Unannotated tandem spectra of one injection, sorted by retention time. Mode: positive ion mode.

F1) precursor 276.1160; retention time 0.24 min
<peaks>
70.067 = 16
84.047 = 25
84.082 = 100
114.067 = 91
116.073 = 21
126.067 = 17
128.072 = 21
130.088 = 38
132.077 = 24
170.058 = 34
172.099 = 22
176.083 = 36
184.072 = 17
186.089 = 44
228.100 = 16
258.108 = 17
274.105 = 17
274.140 = 19
</peaks>

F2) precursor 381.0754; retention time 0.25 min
<peaks>
84.082 = 51
110.074 = 30
116.072 = 41
126.060 = 20
128.073 = 32
130.087 = 41
138.056 = 22
144.065 = 19
156.077 = 19
191.119 = 28
203.053 = 68
232.119 = 100
240.055 = 25
254.152 = 18
275.176 = 24
320.197 = 46
338.209 = 58
379.127 = 25
</peaks>

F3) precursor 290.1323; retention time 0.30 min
<peaks>
84.082 = 9
87.045 = 15
95.062 = 6
98.061 = 8
114.064 = 9
116.073 = 6
126.055 = 7
128.085 = 10
130.088 = 10
138.023 = 9
146.094 = 51
147.097 = 7
168.068 = 6
175.091 = 8
184.074 = 7
200.106 = 11
272.126 = 13
290.135 = 100
</peaks>

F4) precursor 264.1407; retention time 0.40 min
<peaks>
84.083 = 16
98.099 = 8
114.057 = 7
128.108 = 9
131.059 = 22
134.061 = 7
135.092 = 12
147.096 = 7
165.105 = 13
166.071 = 7
182.118 = 18
190.071 = 9
200.130 = 100
201.135 = 18
218.141 = 7
228.124 = 24
235.144 = 20
246.134 = 13
</peaks>

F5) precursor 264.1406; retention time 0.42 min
<peaks>
84.084 = 8
86.098 = 9
87.034 = 7
98.100 = 9
114.056 = 8
120.082 = 11
128.108 = 7
131.060 = 23
135.094 = 14
158.070 = 8
165.103 = 8
182.120 = 12
190.073 = 14
200.129 = 100
201.131 = 7
228.125 = 10
235.145 = 10
246.136 = 12
</peaks>

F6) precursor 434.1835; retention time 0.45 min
<peaks>
84.084 = 10
110.073 = 7
112.116 = 7
127.086 = 12
169.099 = 42
183.120 = 8
201.071 = 39
215.140 = 8
257.196 = 9
268.095 = 10
272.143 = 19
306.129 = 9
323.157 = 24
374.168 = 10
375.155 = 12
392.177 = 8
417.181 = 9
434.188 = 100
</peaks>

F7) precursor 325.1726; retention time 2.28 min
<peaks>
70.064 = 5
84.047 = 6
84.081 = 5
101.060 = 12
117.074 = 5
123.082 = 5
165.103 = 5
189.104 = 25
198.905 = 5
207.114 = 100
208.115 = 8
225.126 = 11
263.905 = 9
325.177 = 80
</peaks>

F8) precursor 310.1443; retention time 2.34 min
<peaks>
84.081 = 5
100.023 = 21
105.001 = 15
110.074 = 3
116.071 = 4
146.028 = 100
147.033 = 5
148.028 = 3
260.932 = 5
270.926 = 3
272.152 = 3
278.945 = 3
288.929 = 3
310.148 = 59
</peaks>

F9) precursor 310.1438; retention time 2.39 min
<peaks>
86.994 = 3
95.062 = 2
100.022 = 19
105.002 = 6
110.073 = 2
116.072 = 2
131.002 = 2
146.028 = 100
147.030 = 5
148.027 = 2
157.024 = 2
264.146 = 2
278.949 = 2
310.148 = 52
</peaks>

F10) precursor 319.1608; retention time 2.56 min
<peaks>
101.060 = 3
119.062 = 27
123.078 = 3
147.121 = 3
172.067 = 2
184.008 = 2
186.105 = 2
187.109 = 3
219.114 = 100
220.118 = 16
225.162 = 2
228.956 = 3
231.121 = 3
259.146 = 2
266.031 = 3
301.151 = 3
</peaks>

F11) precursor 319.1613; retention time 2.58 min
<peaks>
83.051 = 3
84.083 = 5
101.060 = 3
110.072 = 2
116.072 = 3
119.062 = 24
119.087 = 2
120.063 = 2
123.081 = 2
136.078 = 3
148.087 = 2
195.087 = 3
201.103 = 3
219.114 = 100
220.117 = 5
231.162 = 2
238.044 = 2
303.157 = 2
</peaks>

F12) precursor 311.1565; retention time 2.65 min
<peaks>
83.051 = 16
110.072 = 13
111.058 = 20
112.042 = 21
149.073 = 12
150.090 = 13
164.079 = 13
175.088 = 28
176.058 = 27
193.099 = 94
194.103 = 12
209.129 = 50
211.110 = 100
219.040 = 17
237.044 = 19
293.151 = 28
295.093 = 15
309.180 = 61
</peaks>

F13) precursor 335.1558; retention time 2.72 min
<peaks>
84.083 = 3
101.061 = 4
120.084 = 3
123.045 = 4
132.070 = 3
135.057 = 14
141.070 = 2
156.075 = 2
157.105 = 2
161.059 = 2
176.094 = 2
178.076 = 2
235.109 = 57
236.112 = 7
277.153 = 2
291.166 = 2
295.125 = 2
335.161 = 100
</peaks>

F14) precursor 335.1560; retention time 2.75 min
<peaks>
84.083 = 6
91.054 = 4
110.071 = 6
121.107 = 4
128.074 = 6
135.057 = 9
136.079 = 7
147.115 = 4
154.090 = 4
228.099 = 4
235.111 = 69
236.111 = 9
238.128 = 25
256.892 = 5
276.891 = 7
294.908 = 4
330.926 = 5
335.161 = 100
</peaks>

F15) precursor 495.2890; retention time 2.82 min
<peaks>
84.083 = 25
100.077 = 14
112.114 = 45
155.117 = 33
225.093 = 36
253.085 = 30
283.103 = 15
350.174 = 30
368.193 = 18
421.212 = 37
422.216 = 29
452.252 = 43
453.251 = 15
466.271 = 100
467.274 = 54
468.267 = 19
478.271 = 45
479.271 = 15
</peaks>

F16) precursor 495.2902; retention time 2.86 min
<peaks>
84.082 = 4
112.114 = 5
116.073 = 4
129.105 = 4
155.119 = 5
225.092 = 10
229.204 = 4
253.089 = 4
271.099 = 6
350.174 = 4
367.210 = 4
421.214 = 10
452.253 = 12
466.270 = 32
467.273 = 9
478.267 = 12
479.278 = 5
495.296 = 100
</peaks>

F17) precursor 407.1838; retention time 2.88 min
<peaks>
84.083 = 20
86.096 = 13
110.072 = 14
130.088 = 15
156.077 = 8
173.088 = 10
193.116 = 8
205.072 = 8
211.033 = 10
223.041 = 13
241.040 = 8
243.079 = 14
267.098 = 9
313.002 = 9
333.125 = 9
349.185 = 100
350.187 = 18
352.191 = 8
</peaks>

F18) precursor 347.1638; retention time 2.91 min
<peaks>
107.086 = 5
114.070 = 5
120.083 = 5
137.065 = 4
164.112 = 6
205.017 = 5
213.043 = 5
249.125 = 5
347.169 = 100
</peaks>

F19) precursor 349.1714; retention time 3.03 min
<peaks>
84.083 = 11
110.072 = 5
144.083 = 7
149.071 = 12
150.077 = 5
173.062 = 5
180.106 = 5
208.166 = 5
249.124 = 36
250.127 = 6
266.157 = 5
274.113 = 5
296.169 = 5
347.173 = 6
349.176 = 100
</peaks>

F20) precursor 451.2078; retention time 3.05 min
<peaks>
84.082 = 4
110.074 = 8
116.073 = 7
129.109 = 6
136.069 = 5
139.086 = 5
150.094 = 6
159.088 = 4
205.106 = 4
206.119 = 4
255.145 = 4
280.160 = 4
312.174 = 4
372.166 = 4
393.211 = 20
394.217 = 9
398.201 = 5
451.214 = 100
</peaks>

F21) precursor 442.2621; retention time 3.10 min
<peaks>
72.084 = 5
84.082 = 4
86.099 = 7
100.079 = 6
107.050 = 12
110.072 = 6
116.074 = 6
128.073 = 4
149.063 = 4
156.081 = 5
181.102 = 4
205.135 = 26
206.119 = 100
207.122 = 13
220.133 = 8
276.206 = 5
277.194 = 13
294.216 = 5
</peaks>

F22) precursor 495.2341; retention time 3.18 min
<peaks>
84.046 = 23
84.082 = 34
86.098 = 30
110.073 = 31
116.072 = 52
130.087 = 27
139.049 = 23
152.082 = 21
173.130 = 39
191.087 = 20
206.121 = 25
210.126 = 24
211.131 = 26
219.142 = 24
290.169 = 19
433.194 = 20
437.239 = 100
438.235 = 19
</peaks>

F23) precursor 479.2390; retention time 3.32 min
<peaks>
84.083 = 11
116.073 = 5
120.084 = 5
126.030 = 6
136.076 = 5
137.058 = 7
187.112 = 7
245.142 = 5
292.125 = 6
297.056 = 7
305.155 = 5
327.057 = 9
336.192 = 6
354.146 = 6
377.157 = 7
479.246 = 100
</peaks>

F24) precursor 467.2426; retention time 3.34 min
<peaks>
84.083 = 18
120.080 = 10
126.092 = 9
128.072 = 9
136.076 = 9
254.150 = 9
257.164 = 16
276.213 = 11
320.199 = 47
321.197 = 9
362.207 = 14
363.214 = 11
365.220 = 8
383.229 = 18
425.240 = 100
426.243 = 25
465.230 = 11
465.268 = 25
</peaks>

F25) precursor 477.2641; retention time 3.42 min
<peaks>
70.069 = 7
72.083 = 4
74.062 = 7
86.098 = 13
103.055 = 8
107.052 = 9
116.071 = 31
120.082 = 39
142.124 = 6
144.087 = 5
174.105 = 5
187.146 = 100
188.150 = 6
215.141 = 27
263.141 = 28
295.061 = 4
329.087 = 4
366.166 = 4
</peaks>

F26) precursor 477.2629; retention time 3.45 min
<peaks>
72.083 = 5
84.083 = 4
86.104 = 4
101.072 = 12
110.070 = 6
116.071 = 33
120.082 = 26
121.083 = 4
131.004 = 5
159.092 = 4
187.146 = 100
188.153 = 12
211.140 = 5
215.139 = 41
229.149 = 4
263.142 = 26
267.018 = 4
293.091 = 5
</peaks>

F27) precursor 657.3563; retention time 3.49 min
<peaks>
110.073 = 4
120.084 = 6
140.073 = 5
173.128 = 4
312.159 = 4
335.145 = 4
444.160 = 3
501.270 = 4
615.278 = 13
657.365 = 100
</peaks>

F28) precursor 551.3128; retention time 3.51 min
<peaks>
70.066 = 17
86.098 = 53
116.071 = 42
120.083 = 29
146.083 = 100
188.077 = 21
191.071 = 65
237.125 = 15
248.125 = 61
259.167 = 92
263.139 = 44
277.194 = 15
287.162 = 27
361.262 = 27
371.112 = 21
387.229 = 21
388.246 = 15
549.285 = 16
</peaks>

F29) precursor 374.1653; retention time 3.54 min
<peaks>
93.035 = 4
120.082 = 8
130.068 = 4
167.061 = 4
169.076 = 10
170.061 = 100
171.063 = 15
172.068 = 4
188.072 = 4
205.100 = 4
207.073 = 6
215.083 = 9
216.104 = 4
225.080 = 6
229.924 = 4
241.099 = 4
318.003 = 4
355.956 = 4
</peaks>

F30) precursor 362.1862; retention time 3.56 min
<peaks>
115.054 = 4
130.067 = 3
142.067 = 4
169.078 = 9
170.062 = 100
171.065 = 19
172.072 = 3
185.071 = 5
215.087 = 4
272.086 = 3
362.192 = 3
</peaks>

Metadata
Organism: Mus musculus
Acquired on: maXis
Preparation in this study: Samples extracted in 1:1 methanol/water with sulfamethazine, homogenized, dried and resuspended with sulfadimethoxine; C18 reversed-phase UHPLC-MS/MS on a Q-Exactive.
Sample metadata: material: feces; genotype: TH-Cre; time: day 5 of C21; treatment: activating DREADD virus with C21
Accession: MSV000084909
